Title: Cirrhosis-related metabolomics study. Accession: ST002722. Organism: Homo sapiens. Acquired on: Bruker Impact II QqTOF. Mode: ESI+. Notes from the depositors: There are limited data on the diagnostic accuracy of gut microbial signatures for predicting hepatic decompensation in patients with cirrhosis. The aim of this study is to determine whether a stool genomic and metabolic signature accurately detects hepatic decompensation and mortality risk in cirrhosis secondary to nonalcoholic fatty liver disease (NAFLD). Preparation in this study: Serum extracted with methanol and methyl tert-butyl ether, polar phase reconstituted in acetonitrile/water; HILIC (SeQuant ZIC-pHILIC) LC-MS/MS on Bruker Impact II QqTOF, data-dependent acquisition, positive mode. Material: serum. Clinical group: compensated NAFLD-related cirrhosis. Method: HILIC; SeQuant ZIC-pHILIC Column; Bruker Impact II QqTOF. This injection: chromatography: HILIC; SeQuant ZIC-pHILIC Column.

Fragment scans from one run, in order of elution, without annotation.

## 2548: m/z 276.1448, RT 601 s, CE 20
strong (>30%): 274.236

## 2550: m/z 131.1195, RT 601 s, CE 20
strong (>30%): 70.065 84.045 86.060 86.096 114.091

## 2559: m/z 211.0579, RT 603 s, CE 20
strong (>30%): 72.081 90.091 123.012 197.094 211.058

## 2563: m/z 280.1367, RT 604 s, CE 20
strong (>30%): 262.126

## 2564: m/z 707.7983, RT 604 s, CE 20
strong (>30%): 120.081 177.086 699.279 699.782

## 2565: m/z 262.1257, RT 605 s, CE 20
strong (>30%): 101.008 147.076

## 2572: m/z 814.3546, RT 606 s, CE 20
strong (>30%): 814.357

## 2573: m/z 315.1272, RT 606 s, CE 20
strong (>30%): 169.058
medium (5-30%): 151.047 152.033 168.077 170.060

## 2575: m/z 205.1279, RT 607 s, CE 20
strong (>30%): 85.028

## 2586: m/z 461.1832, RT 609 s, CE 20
strong (>30%): 147.076 315.112

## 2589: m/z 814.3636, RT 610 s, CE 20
strong (>30%): 814.358

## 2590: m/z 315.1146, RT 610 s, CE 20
strong (>30%): 169.058
medium (5-30%): 151.048 152.032 170.063

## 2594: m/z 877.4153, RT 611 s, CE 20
strong (>30%): 147.076 293.146

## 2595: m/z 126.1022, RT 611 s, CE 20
strong (>30%): 84.045

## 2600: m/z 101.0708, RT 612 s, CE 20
strong (>30%): 84.045

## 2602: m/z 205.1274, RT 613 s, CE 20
strong (>30%): 85.028

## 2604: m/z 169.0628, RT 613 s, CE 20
strong (>30%): 95.060 124.087
medium (5-30%): 83.060 96.067 109.076

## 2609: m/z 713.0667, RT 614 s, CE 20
strong (>30%): 179.041 336.053 338.051 340.048 391.053 393.051 444.056 446.055 499.058 501.055
medium (5-30%): 71.037 88.064 177.044 181.037 283.049 285.046 287.043 339.050 341.045 342.044 389.057 392.053 395.048 442.058 447.053 448.052 450.051 497.061 503.051 552.063 553.062 554.059
weak (<5%): 445.055 498.059 500.055 551.066

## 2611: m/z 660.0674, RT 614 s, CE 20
strong (>30%): 338.050

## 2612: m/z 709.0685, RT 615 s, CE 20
strong (>30%): 177.043 336.054 338.050 340.048 391.054 444.057 497.061 499.058
medium (5-30%): 71.037 88.064 179.041 283.050 285.047 389.057 393.052 442.060 446.054 448.052 495.066 501.054 551.065 552.065 553.064
weak (<5%): 105.090 181.038 287.044 337.053 339.053 342.043 390.055 392.054 395.050 443.061 445.059 447.053 550.065

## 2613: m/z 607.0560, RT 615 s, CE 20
strong (>30%): 147.075 169.057 315.114

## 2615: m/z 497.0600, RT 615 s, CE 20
strong (>30%): 177.043 184.072

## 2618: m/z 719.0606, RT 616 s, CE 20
strong (>30%): 338.051 340.047 342.044 344.042 395.047 448.051 450.048 501.056 503.054
medium (5-30%): 71.037 177.044 179.041 181.037 285.050 287.045 289.041 341.044 393.051 394.053 397.046 446.056 449.048 452.046 499.058 505.050 556.056
weak (<5%): 73.035 343.042 345.003 346.038 391.057 447.055 507.043 555.056 557.049

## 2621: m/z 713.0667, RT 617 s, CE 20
strong (>30%): 177.043 179.041 338.051 340.047 391.054 393.051 444.058 446.055 448.051 499.058 501.054
medium (5-30%): 71.037 88.064 181.038 283.050 285.047 287.043 336.053 339.048 341.046 342.045 389.057 392.054 394.048 395.047 442.060 445.058 447.054 450.049 497.061 503.053 551.063 552.062 553.059 554.058 555.057

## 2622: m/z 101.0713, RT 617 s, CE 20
strong (>30%): 84.045

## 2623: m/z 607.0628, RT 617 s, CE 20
strong (>30%): 311.549

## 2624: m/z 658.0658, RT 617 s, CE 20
strong (>30%): 340.050

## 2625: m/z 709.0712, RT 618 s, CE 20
strong (>30%): 177.044 336.053 338.050 340.048 391.053 444.057 446.054 497.060 499.058
medium (5-30%): 71.037 88.063 179.040 283.050 285.046 337.050 339.050 389.057 392.054 393.051 442.059 445.055 448.053 495.064 501.055 550.065 551.059 552.061 553.061
weak (<5%): 73.034 181.037 287.044 342.043 390.056 395.049 443.060 498.063

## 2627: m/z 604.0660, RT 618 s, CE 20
strong (>30%): 338.051

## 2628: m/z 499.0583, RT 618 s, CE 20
strong (>30%): 177.043 179.040

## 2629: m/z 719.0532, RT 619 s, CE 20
strong (>30%): 338.050 340.047 342.044 344.041 395.048 448.052 450.049 501.054 503.052
medium (5-30%): 71.037 88.064 90.061 177.044 179.041 181.038 285.046 287.044 289.041 339.046 341.045 346.042 391.055 393.051 394.048 397.046 446.056 447.052 449.049 452.046 499.057 505.051 555.059 556.056 557.053
weak (<5%): 73.034 343.039

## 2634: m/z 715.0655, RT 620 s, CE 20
strong (>30%): 177.043 179.040 338.050 340.047 342.044 393.051 446.053 448.051 499.057 501.054
medium (5-30%): 71.037 73.034 88.063 181.037 285.047 287.044 336.053 339.049 341.045 344.040 391.053 392.053 394.048 395.047 397.045 444.056 445.056 447.053 450.049 497.061 503.051 552.062 553.060 554.058 555.059 556.058

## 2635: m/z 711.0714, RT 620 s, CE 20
strong (>30%): 177.044 179.041 336.053 338.050 340.048 391.053 393.051 444.058 446.054 497.061 499.058
medium (5-30%): 71.037 88.064 181.038 283.050 285.047 287.044 337.052 339.048 342.044 389.057 392.053 395.048 442.060 445.055 447.053 448.052 495.065 501.055 550.065 551.066 552.063 553.060 554.059
weak (<5%): 394.049 498.060

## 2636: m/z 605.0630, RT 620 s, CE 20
strong (>30%): 338.054

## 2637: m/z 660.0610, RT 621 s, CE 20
strong (>30%): 338.051 340.047

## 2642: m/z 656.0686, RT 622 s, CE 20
strong (>30%): 338.051

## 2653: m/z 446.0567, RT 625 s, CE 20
strong (>30%): 179.041

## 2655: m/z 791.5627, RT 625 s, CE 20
strong (>30%): 143.050

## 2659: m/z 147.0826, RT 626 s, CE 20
strong (>30%): 84.044 130.050
weak (<5%): 85.028 85.048 101.071 102.055 131.053

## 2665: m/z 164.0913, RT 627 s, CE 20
strong (>30%): 100.075 120.080 162.113
